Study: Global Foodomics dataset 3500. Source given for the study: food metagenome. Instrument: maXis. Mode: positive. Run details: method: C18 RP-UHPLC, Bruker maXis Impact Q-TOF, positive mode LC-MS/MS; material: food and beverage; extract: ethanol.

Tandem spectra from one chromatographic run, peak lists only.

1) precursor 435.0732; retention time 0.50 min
[
229.0297[100]
127.0368[33]
179.0461[30]
162.0201[27]
233.0581[23]
271.0578[22]
230.0333[6]
76.0208[6]
130.0489[6]
116.0144[5]
187.0514[5]
144.0089[5]
]

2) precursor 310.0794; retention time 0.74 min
[
129.0515[100]
185.0098[81]
151.0343[69]
167.0003[64]
219.0149[63]
201.0040[62]
203.0191[59]
185.0382[33]
139.0044[30]
170.9944[21]
150.0252[21]
285.0892[20]
157.0138[19]
237.0250[19]
128.9841[18]
110.9722[17]
98.9731[17]
180.0842[15]
]

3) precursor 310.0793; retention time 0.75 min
[
129.0522[100]
185.0102[85]
151.0347[64]
219.0137[57]
166.9985[50]
203.0214[46]
201.0057[31]
139.0033[22]
110.9737[20]
157.0139[17]
237.0263[16]
185.0388[14]
285.0891[13]
143.0013[13]
112.9870[11]
161.0106[11]
98.9751[11]
221.0313[10]
]

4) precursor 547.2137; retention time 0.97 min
[
188.0683[100]
205.0947[26]
189.0719[15]
146.0579[13]
]

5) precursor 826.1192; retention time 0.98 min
[
622.0282[100]
188.0683[25]
623.0307[16]
205.0945[14]
]

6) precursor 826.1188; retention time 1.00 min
[
622.0289[100]
188.0688[29]
205.0947[17]
623.0337[14]
189.0730[4]
]

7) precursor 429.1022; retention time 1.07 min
[
301.0533[100]
271.0574[53]
107.0476[31]
149.0578[30]
153.0162[28]
127.0358[19]
283.0438[18]
122.0255[14]
270.0770[12]
141.0190[9]
302.0532[9]
243.0437[9]
255.0446[8]
195.0268[8]
221.0427[7]
131.0477[6]
213.0408[6]
265.0341[6]
]

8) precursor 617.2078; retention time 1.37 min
[
317.1192[100]
540.0037[42]
323.0717[32]
558.0142[19]
318.1221[16]
477.9854[13]
139.0354[13]
413.9789[10]
455.9873[9]
393.9703[7]
185.0416[7]
475.9935[7]
351.9590[6]
324.0725[5]
415.9721[5]
319.1211[4]
155.0687[4]
203.0511[4]
]

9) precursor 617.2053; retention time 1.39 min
[
317.1187[100]
540.0044[40]
323.0691[34]
139.0369[23]
318.1213[18]
477.9873[17]
558.0154[14]
393.9682[12]
475.9904[9]
185.0402[9]
455.9804[9]
324.0750[6]
413.9713[6]
331.9521[5]
415.9722[5]
289.9410[5]
351.0942[4]
]

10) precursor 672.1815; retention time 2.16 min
[
349.0881[100]
185.0393[16]
165.0524[15]
350.0906[10]
147.0418[6]
187.0350[6]
]

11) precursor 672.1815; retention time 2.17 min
[
349.0884[100]
165.0524[17]
185.0401[16]
350.0914[13]
147.0425[7]
187.0340[6]
]

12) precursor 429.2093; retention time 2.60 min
[
429.2079[100]
271.0571[24]
131.0469[15]
]

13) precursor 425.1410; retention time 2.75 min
[
425.1423[100]
197.0239[10]
139.0337[7]
293.0991[6]
302.0730[6]
167.0124[5]
]

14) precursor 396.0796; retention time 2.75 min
[
355.0994[100]
129.0527[47]
313.0858[34]
151.0336[24]
271.0435[13]
201.0023[12]
185.0090[11]
227.0481[11]
219.0126[8]
329.0513[8]
109.0274[8]
167.0001[7]
356.1041[6]
150.0247[6]
327.1039[6]
159.0273[6]
347.0675[6]
123.0401[5]
]

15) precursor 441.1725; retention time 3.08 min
[
441.1716[100]
301.0538[10]
204.0718[4]
185.0390[3]
153.0177[3]
279.1176[3]
283.0421[2]
265.0326[2]
259.0813[2]
136.0798[2]
302.0619[2]
113.0157[2]
229.0722[1]
129.1014[1]
]

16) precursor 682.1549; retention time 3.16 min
[
145.0589[100]
415.0781[82]
139.0370[68]
303.0305[66]
312.0517[59]
311.0679[53]
183.0084[45]
208.0403[44]
544.1205[34]
130.0470[28]
329.0461[25]
271.0594[23]
371.0876[22]
416.0823[22]
425.1015[20]
398.0521[20]
469.0882[19]
163.0368[19]
]

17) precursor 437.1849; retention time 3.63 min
[
303.0113[100]
272.0632[25]
161.0572[20]
304.0156[17]
271.0585[12]
163.0736[12]
137.0568[11]
149.0565[10]
195.0279[10]
189.0881[9]
285.1098[8]
335.0985[8]
219.0180[7]
273.0656[7]
201.0053[6]
147.0430[6]
153.0152[5]
203.0666[5]
]

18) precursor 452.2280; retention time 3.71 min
[
303.0113[100]
304.0160[38]
211.0954[21]
193.0845[14]
275.0185[8]
305.0155[7]
285.0005[5]
287.0582[5]
289.0663[4]
]

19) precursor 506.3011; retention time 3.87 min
[
219.0991[100]
147.0455[60]
189.0912[29]
139.0370[21]
151.0388[20]
145.0652[18]
191.1420[15]
191.0711[14]
103.0182[14]
133.0990[13]
137.0578[13]
220.1028[13]
129.0997[12]
137.0984[10]
134.1021[9]
207.0995[8]
149.1294[8]
209.1502[8]
]

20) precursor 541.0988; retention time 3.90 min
[
366.0717[100]
541.0958[40]
367.0763[18]
137.0586[13]
258.1186[5]
255.0646[5]
]

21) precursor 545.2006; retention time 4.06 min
[
545.1987[100]
271.0573[60]
272.0618[10]
263.0530[7]
163.0689[6]
86.0974[6]
543.1805[5]
137.0542[5]
365.0667[4]
159.0745[4]
187.1084[4]
199.1020[4]
]

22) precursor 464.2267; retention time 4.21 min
[
189.0883[100]
163.0724[83]
131.0470[74]
137.0573[72]
161.0582[41]
285.1094[35]
147.0419[31]
313.1418[27]
151.0735[24]
249.1105[17]
162.0634[16]
190.0914[16]
179.0687[14]
253.1204[13]
164.0755[12]
161.0930[12]
119.0482[12]
286.1133[11]
]

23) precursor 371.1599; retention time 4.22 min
[
211.0946[100]
155.0315[33]
371.1590[24]
151.0379[21]
193.0837[12]
212.0966[7]
139.0376[6]
127.0384[4]
137.0576[4]
]

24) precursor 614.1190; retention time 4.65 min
[
147.0418[100]
331.0782[31]
287.0524[24]
361.0229[18]
343.0118[15]
309.0349[13]
379.0329[13]
325.0001[11]
308.0253[9]
148.0448[8]
288.0591[6]
362.0250[6]
507.0629[5]
611.2460[4]
165.0510[4]
332.0811[4]
]

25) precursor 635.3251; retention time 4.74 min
[
329.1559[100]
185.0399[25]
330.1599[15]
]

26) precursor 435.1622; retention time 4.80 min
[
145.0984[100]
271.0583[25]
191.1067[17]
105.0678[16]
173.0926[14]
163.1092[13]
146.1023[10]
185.0398[10]
147.1159[10]
130.0777[8]
149.0611[8]
375.1426[6]
213.0892[5]
119.0843[5]
]

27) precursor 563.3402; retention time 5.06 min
[
563.3411[100]
383.2770[35]
384.2751[9]
401.2942[2]
561.3321[2]
]

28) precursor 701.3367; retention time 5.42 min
[
495.1331[100]
701.3351[92]
497.1488[54]
496.1389[20]
498.1488[16]
393.0766[5]
644.0084[5]
]

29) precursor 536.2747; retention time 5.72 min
[
333.0781[100]
335.0938[96]
121.0991[22]
291.0378[17]
149.1299[15]
423.0783[14]
249.0261[10]
81.0689[9]
334.0828[8]
336.0976[8]
231.0157[7]
109.0994[7]
135.1153[6]
137.1307[6]
145.0472[5]
205.1933[5]
435.2038[5]
95.0844[5]
]

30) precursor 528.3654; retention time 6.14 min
[
528.3640[100]
184.0730[24]
360.1798[22]
151.0135[10]
86.0944[7]
133.0836[5]
166.0590[5]
361.1828[4]
301.1060[4]
]

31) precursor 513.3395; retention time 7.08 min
[
513.3399[100]
133.0860[4]
335.1896[4]
]

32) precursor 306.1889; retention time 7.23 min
[
228.9666[100]
272.0244[47]
213.9812[30]
230.9633[21]
245.0376[19]
244.0302[14]
280.0099[11]
225.1573[11]
196.9748[10]
224.1458[10]
189.1624[6]
216.1460[5]
123.0341[5]
184.9725[4]
178.0130[4]
]

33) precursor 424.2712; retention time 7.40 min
[
424.2733[100]
421.7677[20]
337.6713[17]
337.1686[14]
277.0926[13]
421.2629[12]
315.1513[10]
196.0841[10]
259.0849[9]
]

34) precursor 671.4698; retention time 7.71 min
[
184.0716[100]
573.4919[56]
574.4890[22]
261.2184[14]
313.2691[11]
239.2342[9]
149.1307[8]
545.4562[6]
311.2531[5]
]

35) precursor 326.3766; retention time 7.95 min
[
326.3766[100]
186.2213[25]
]

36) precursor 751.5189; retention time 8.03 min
[
751.5195[100]
184.0709[51]
185.0729[3]
]

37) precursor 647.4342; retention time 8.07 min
[
647.4344[100]
184.0732[11]
547.4714[5]
548.4723[2]
]

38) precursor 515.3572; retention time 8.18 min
[
515.3546[100]
191.1780[40]
201.1612[21]
409.3454[17]
187.1466[11]
455.3512[11]
202.1653[9]
133.1001[9]
203.1767[8]
437.3412[6]
189.1624[6]
147.1150[5]
135.1130[5]
161.1301[5]
219.1740[5]
456.3549[4]
121.0974[4]
145.0999[4]
]

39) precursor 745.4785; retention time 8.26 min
[
148.9958[100]
619.4680[89]
745.4796[83]
620.4760[41]
597.4867[31]
184.0704[26]
598.4893[18]
465.2355[10]
742.4457[9]
601.5125[8]
467.2464[8]
621.4780[8]
714.4711[7]
599.4909[6]
121.0969[5]
743.4466[5]
135.1146[4]
149.9997[4]
]

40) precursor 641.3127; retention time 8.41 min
[
641.3159[100]
581.2932[58]
355.0977[43]
521.2682[19]
582.2932[16]
153.0531[15]
295.0779[13]
309.2042[13]
522.2788[9]
356.1014[6]
111.0429[5]
547.4748[5]
497.4092[5]
209.1916[5]
461.2497[4]
583.2927[4]
462.2475[3]
496.4078[3]
]

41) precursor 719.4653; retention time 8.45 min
[
597.4881[100]
598.4921[16]
719.4623[11]
148.9951[10]
263.2345[7]
261.2199[7]
335.2577[7]
183.0407[7]
593.4537[7]
337.2724[6]
621.4848[5]
121.0993[4]
]

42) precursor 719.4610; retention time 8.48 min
[
597.4868[100]
598.4930[15]
148.9952[13]
719.4623[9]
593.4531[8]
135.1155[8]
261.2179[7]
335.2561[7]
337.2729[7]
95.0846[6]
263.2350[6]
121.0990[6]
183.0376[5]
]

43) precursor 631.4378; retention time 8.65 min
[
631.4398[100]
541.3709[10]
542.3781[4]
629.4199[2]
463.2478[1]
116.0763[1]
]

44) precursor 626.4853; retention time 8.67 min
[
623.0289[100]
115.0738[74]
624.0348[20]
541.0090[10]
626.4871[10]
559.0169[6]
133.0838[6]
541.3674[6]
441.2702[5]
177.1091[5]
442.2719[4]
]

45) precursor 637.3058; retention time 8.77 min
[
581.2434[100]
393.0855[38]
637.3057[35]
582.2468[33]
525.1797[31]
337.0222[27]
526.1846[9]
394.0873[7]
147.1148[7]
583.2458[7]
469.1148[6]
239.0448[4]
338.0252[4]
]

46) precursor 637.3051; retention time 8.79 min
[
581.2429[100]
393.0848[52]
525.1789[38]
337.0223[38]
582.2465[34]
637.3049[33]
147.1140[15]
526.1835[10]
469.1155[9]
394.0900[8]
583.2472[6]
239.0449[6]
338.0264[5]
]

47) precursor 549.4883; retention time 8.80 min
[
549.4892[100]
237.2198[19]
219.2059[14]
121.1023[11]
95.0829[11]
109.0996[8]
111.1153[8]
239.2388[7]
137.1314[6]
123.1161[6]
135.1113[6]
238.2182[6]
93.0691[5]
]

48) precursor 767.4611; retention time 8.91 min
[
767.4614[100]
323.1950[12]
489.2326[10]
325.2079[10]
487.2173[8]
184.0713[8]
465.2367[6]
643.5286[4]
170.9814[4]
764.5181[3]
467.2589[3]
331.2658[3]
765.4447[3]
]

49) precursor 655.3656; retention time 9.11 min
[
655.3659[100]
595.3433[48]
313.0875[39]
561.4931[28]
184.0740[27]
596.3463[26]
311.2601[24]
365.2654[22]
533.4531[21]
]

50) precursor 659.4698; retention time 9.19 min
[
659.4705[100]
533.4528[14]
657.2703[10]
561.4883[8]
541.3795[7]
657.4442[5]
143.1044[4]
]

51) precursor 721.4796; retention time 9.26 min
[
148.9953[100]
721.4794[68]
595.4702[56]
597.4870[47]
573.4885[26]
596.4729[26]
598.4917[18]
574.4933[16]
718.4485[10]
441.2401[8]
95.0837[7]
599.4995[7]
719.4589[7]
577.5125[6]
467.2518[6]
135.1148[6]
575.4975[5]
263.2384[5]
]

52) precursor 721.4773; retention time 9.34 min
[
148.9952[100]
721.4796[80]
595.4698[67]
573.4873[32]
596.4730[27]
597.4829[21]
574.4886[14]
441.2378[10]
467.2544[8]
577.5091[8]
598.4908[6]
575.4960[5]
263.2350[5]
237.2199[4]
718.4492[4]
167.0052[4]
]

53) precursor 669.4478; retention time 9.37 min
[
547.4722[100]
575.5034[32]
573.4870[20]
237.2189[15]
549.4880[13]
571.4706[13]
311.2566[12]
548.4712[10]
121.0996[10]
669.4442[9]
219.2097[9]
183.0394[8]
574.4911[8]
135.1145[7]
550.4897[6]
95.0837[6]
572.4738[5]
155.0093[5]
]

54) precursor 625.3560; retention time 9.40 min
[
622.0287[100]
623.0320[26]
625.3573[18]
540.0064[11]
565.3325[6]
477.9890[5]
283.0769[4]
558.0153[4]
]

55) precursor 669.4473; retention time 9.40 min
[
547.4728[100]
575.5029[40]
573.4865[26]
548.4735[17]
237.2210[15]
549.4894[14]
571.4687[13]
669.4477[10]
311.2555[8]
183.0405[7]
572.4704[7]
121.0980[7]
576.5024[7]
219.2101[6]
313.2738[6]
550.4882[6]
155.0064[5]
120.9648[5]
]

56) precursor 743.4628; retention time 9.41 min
[
743.4618[100]
148.9938[24]
619.4711[23]
184.0718[16]
597.4883[13]
325.2088[12]
599.5039[12]
463.2166[8]
299.1953[7]
573.4857[7]
467.2530[7]
441.2373[7]
600.5007[6]
620.4706[6]
598.4867[5]
489.2307[5]
559.4665[4]
308.2866[4]
]

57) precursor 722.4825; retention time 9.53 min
[
148.9953[100]
595.4702[68]
573.4881[32]
722.4830[30]
596.4734[23]
574.4917[12]
597.4847[9]
441.2383[9]
599.5032[7]
467.2515[7]
]

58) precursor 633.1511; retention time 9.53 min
[
633.1507[100]
357.0654[12]
225.0619[8]
355.0653[7]
223.0600[7]
356.0713[5]
285.0077[4]
431.0810[4]
167.0534[4]
299.0594[4]
287.0076[4]
]

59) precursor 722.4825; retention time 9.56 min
[
148.9952[100]
595.4705[66]
573.4880[31]
722.4821[28]
596.4731[22]
574.4922[13]
599.5038[11]
597.4816[9]
441.2367[8]
467.2526[6]
95.0844[4]
263.2363[4]
]

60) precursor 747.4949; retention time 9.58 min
[
148.9954[100]
747.4950[61]
621.4845[59]
744.4652[32]
745.4783[31]
622.4892[23]
573.4877[23]
599.5020[21]
467.2571[16]
603.5275[16]
619.4695[14]
574.4913[11]
597.4857[9]
600.5093[8]
601.5149[8]
623.4939[6]
167.0059[5]
602.5159[5]
]
